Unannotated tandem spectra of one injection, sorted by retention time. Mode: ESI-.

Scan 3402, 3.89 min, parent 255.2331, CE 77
mass/charge | rel. int.
---: | ---:
255.233 | 999
183.139 | 10

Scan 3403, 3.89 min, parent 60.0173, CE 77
mass/charge | rel. int.
---: | ---:
60.017 | 999
59.985 | 5

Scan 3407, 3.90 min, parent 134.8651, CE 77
mass/charge | rel. int.
---: | ---:
134.866 | 999
99.926 | 76
121.117 | 20

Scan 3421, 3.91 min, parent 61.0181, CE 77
mass/charge | rel. int.
---: | ---:
61.018 | 999

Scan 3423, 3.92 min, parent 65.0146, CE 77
mass/charge | rel. int.
---: | ---:
65.015 | 999
49.815 | 21

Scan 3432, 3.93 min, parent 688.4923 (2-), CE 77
mass/charge | rel. int.
---: | ---:
253.217 | 999
255.233 | 407
281.249 | 41
452.281 | 31

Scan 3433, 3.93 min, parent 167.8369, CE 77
mass/charge | rel. int.
---: | ---:
132.868 | 999
167.838 | 77
52.812 | 53
75.033 | 47
86.573 | 47
96.195 | 44
110.395 | 43

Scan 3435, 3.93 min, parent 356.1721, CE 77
mass/charge | rel. int.
---: | ---:
174.872 | 999
59.337 | 906
59.341 | 857

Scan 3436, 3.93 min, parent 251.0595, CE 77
mass/charge | rel. int.
---: | ---:
58.755 | 999
106.549 | 915
168.265 | 885
59.601 | 766
243.744 | 745

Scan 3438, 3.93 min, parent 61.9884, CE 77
mass/charge | rel. int.
---: | ---:
61.988 | 999
45.994 | 68

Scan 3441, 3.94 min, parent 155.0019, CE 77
mass/charge | rel. int.
---: | ---:
118.010 | 999
96.474 | 955
125.744 | 881

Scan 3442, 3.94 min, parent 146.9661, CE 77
mass/charge | rel. int.
---: | ---:
61.988 | 999

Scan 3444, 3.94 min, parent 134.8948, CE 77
mass/charge | rel. int.
---: | ---:
134.895 | 999
99.926 | 135
40.225 | 33
104.333 | 30
91.275 | 27
73.127 | 27
42.760 | 26

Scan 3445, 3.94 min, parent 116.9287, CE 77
mass/charge | rel. int.
---: | ---:
116.929 | 999
99.926 | 388
59.014 | 82
42.059 | 32

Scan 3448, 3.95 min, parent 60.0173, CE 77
mass/charge | rel. int.
---: | ---:
60.017 | 999

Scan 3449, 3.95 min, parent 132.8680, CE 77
mass/charge | rel. int.
---: | ---:
132.868 | 999
65.015 | 59
106.041 | 43
91.031 | 23

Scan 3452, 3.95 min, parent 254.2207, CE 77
mass/charge | rel. int.
---: | ---:
254.221 | 999
53.195 | 192
130.899 | 179
79.769 | 178
64.705 | 175
96.760 | 171
51.593 | 161

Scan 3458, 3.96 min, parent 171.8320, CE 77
mass/charge | rel. int.
---: | ---:
134.866 | 999
136.863 | 740
171.832 | 131
42.122 | 114
104.680 | 107
64.107 | 106
58.492 | 106
65.562 | 103

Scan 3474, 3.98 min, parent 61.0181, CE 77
mass/charge | rel. int.
---: | ---:
61.018 | 999

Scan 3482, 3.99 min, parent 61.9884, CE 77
mass/charge | rel. int.
---: | ---:
61.988 | 999
45.994 | 66

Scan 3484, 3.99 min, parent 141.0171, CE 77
mass/charge | rel. int.
---: | ---:
59.014 | 999

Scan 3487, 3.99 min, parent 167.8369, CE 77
mass/charge | rel. int.
---: | ---:
132.868 | 999
167.837 | 112
47.573 | 46
116.701 | 45
41.116 | 43

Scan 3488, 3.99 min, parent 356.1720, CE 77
mass/charge | rel. int.
---: | ---:
61.989 | 999
228.981 | 699
338.560 | 604
61.188 | 598

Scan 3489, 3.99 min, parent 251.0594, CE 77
mass/charge | rel. int.
---: | ---:
79.484 | 999
143.556 | 960
68.816 | 896
61.106 | 895
219.760 | 863
70.103 | 852
65.297 | 812
83.490 | 797

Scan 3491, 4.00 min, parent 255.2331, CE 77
mass/charge | rel. int.
---: | ---:
255.233 | 999
183.139 | 7

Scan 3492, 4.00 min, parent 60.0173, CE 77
mass/charge | rel. int.
---: | ---:
60.017 | 999
59.986 | 8

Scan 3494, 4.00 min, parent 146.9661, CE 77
mass/charge | rel. int.
---: | ---:
61.988 | 999
45.994 | 47

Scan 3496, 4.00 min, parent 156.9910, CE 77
mass/charge | rel. int.
---: | ---:
59.014 | 999
93.817 | 113
73.532 | 112
104.774 | 112
121.885 | 94

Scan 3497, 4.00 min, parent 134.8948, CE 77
mass/charge | rel. int.
---: | ---:
134.895 | 999
99.926 | 148
41.023 | 33

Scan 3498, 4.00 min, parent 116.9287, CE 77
mass/charge | rel. int.
---: | ---:
116.929 | 999
99.926 | 386
59.014 | 239
67.927 | 43
71.050 | 41

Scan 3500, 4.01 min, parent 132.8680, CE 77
mass/charge | rel. int.
---: | ---:
132.868 | 999
65.015 | 24
43.002 | 20

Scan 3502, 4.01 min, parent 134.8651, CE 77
mass/charge | rel. int.
---: | ---:
134.866 | 999
99.926 | 92
92.026 | 19
104.080 | 16
43.027 | 16

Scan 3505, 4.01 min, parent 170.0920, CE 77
mass/charge | rel. int.
---: | ---:
134.866 | 999
132.868 | 313
153.066 | 142
72.009 | 68
170.092 | 49

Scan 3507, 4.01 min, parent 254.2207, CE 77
mass/charge | rel. int.
---: | ---:
254.221 | 999
184.120 | 125
119.916 | 120
156.820 | 116

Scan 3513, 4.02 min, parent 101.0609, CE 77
mass/charge | rel. int.
---: | ---:
101.061 | 999
60.133 | 103

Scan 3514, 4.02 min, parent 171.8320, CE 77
mass/charge | rel. int.
---: | ---:
134.865 | 999
136.863 | 878
171.832 | 219

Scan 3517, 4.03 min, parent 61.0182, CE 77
mass/charge | rel. int.
---: | ---:
61.018 | 999

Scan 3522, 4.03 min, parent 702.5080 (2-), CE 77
mass/charge | rel. int.
---: | ---:
267.233 | 999
255.233 | 356
253.217 | 40
281.249 | 36

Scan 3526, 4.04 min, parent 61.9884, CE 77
mass/charge | rel. int.
---: | ---:
61.988 | 999
45.994 | 63

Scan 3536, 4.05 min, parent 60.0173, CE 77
mass/charge | rel. int.
---: | ---:
60.017 | 999
59.014 | 6
59.986 | 6

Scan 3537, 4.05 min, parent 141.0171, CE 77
mass/charge | rel. int.
---: | ---:
59.014 | 999

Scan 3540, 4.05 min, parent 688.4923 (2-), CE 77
mass/charge | rel. int.
---: | ---:
253.217 | 999
255.233 | 355
281.249 | 42
196.038 | 33

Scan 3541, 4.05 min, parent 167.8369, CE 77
mass/charge | rel. int.
---: | ---:
132.868 | 999
167.837 | 123
65.778 | 52
76.120 | 42

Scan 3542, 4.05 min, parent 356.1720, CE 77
mass/charge | rel. int.
---: | ---:
61.988 | 999
78.553 | 616
100.852 | 565
235.534 | 523
104.889 | 496
113.612 | 483

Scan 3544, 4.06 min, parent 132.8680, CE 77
mass/charge | rel. int.
---: | ---:
132.868 | 999
65.014 | 22
106.042 | 21
79.056 | 16
82.902 | 16

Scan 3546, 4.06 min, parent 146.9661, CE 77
mass/charge | rel. int.
---: | ---:
61.988 | 999

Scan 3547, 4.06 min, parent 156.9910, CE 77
mass/charge | rel. int.
---: | ---:
59.014 | 999
112.923 | 153
140.980 | 141

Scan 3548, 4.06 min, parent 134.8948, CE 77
mass/charge | rel. int.
---: | ---:
134.895 | 999
99.926 | 115
92.026 | 24
65.091 | 24

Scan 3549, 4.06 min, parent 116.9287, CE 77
mass/charge | rel. int.
---: | ---:
116.929 | 999
99.926 | 300
59.014 | 245
77.982 | 35
65.077 | 30

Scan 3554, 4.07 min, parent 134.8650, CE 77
mass/charge | rel. int.
---: | ---:
134.866 | 999
99.926 | 100
49.951 | 20

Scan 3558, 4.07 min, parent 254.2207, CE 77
mass/charge | rel. int.
---: | ---:
254.221 | 999
53.268 | 112
135.220 | 105

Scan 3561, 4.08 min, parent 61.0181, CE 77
mass/charge | rel. int.
---: | ---:
61.018 | 999

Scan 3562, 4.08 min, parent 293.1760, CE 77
mass/charge | rel. int.
---: | ---:
221.155 | 999
236.106 | 589
220.147 | 542
192.115 | 82
71.014 | 69
274.881 | 40

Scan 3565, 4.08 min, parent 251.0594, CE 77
mass/charge | rel. int.
---: | ---:
231.545 | 999
162.765 | 969
120.040 | 921
84.984 | 908
118.162 | 883
65.903 | 851

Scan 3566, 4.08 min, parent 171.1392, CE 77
mass/charge | rel. int.
---: | ---:
171.140 | 999
171.069 | 436
171.104 | 344
170.834 | 267

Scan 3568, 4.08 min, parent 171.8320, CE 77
mass/charge | rel. int.
---: | ---:
134.865 | 999
136.863 | 777
171.832 | 122
90.846 | 111
54.374 | 104
73.696 | 101
43.646 | 99
40.775 | 98
48.630 | 94

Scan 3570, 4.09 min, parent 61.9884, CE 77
mass/charge | rel. int.
---: | ---:
61.988 | 999
45.994 | 64

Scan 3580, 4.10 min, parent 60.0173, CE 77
mass/charge | rel. int.
---: | ---:
60.017 | 999

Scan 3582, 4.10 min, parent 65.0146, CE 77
mass/charge | rel. int.
---: | ---:
65.015 | 999
54.892 | 17

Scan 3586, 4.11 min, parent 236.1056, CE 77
mass/charge | rel. int.
---: | ---:
236.106 | 999
192.117 | 813
177.093 | 522
59.014 | 484
82.950 | 272
116.138 | 261

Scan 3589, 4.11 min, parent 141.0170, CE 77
mass/charge | rel. int.
---: | ---:
59.014 | 999

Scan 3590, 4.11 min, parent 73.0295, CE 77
mass/charge | rel. int.
---: | ---:
73.030 | 999
40.628 | 16

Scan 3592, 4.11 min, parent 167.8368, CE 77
mass/charge | rel. int.
---: | ---:
132.868 | 999
167.837 | 156
99.344 | 56
94.454 | 54
130.533 | 53
41.608 | 52
70.849 | 51

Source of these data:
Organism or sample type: Escherichia coli
Acquired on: Thermo Orbitrap Exploris 240
Preparation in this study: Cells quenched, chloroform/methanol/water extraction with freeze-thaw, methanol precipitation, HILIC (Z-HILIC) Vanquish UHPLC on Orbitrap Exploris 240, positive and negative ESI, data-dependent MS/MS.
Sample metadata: dose: 4x MIC; time: 2 h; material: bacterial cell pellet; strain: clinical isolate; timepoint: 2h
Dataset: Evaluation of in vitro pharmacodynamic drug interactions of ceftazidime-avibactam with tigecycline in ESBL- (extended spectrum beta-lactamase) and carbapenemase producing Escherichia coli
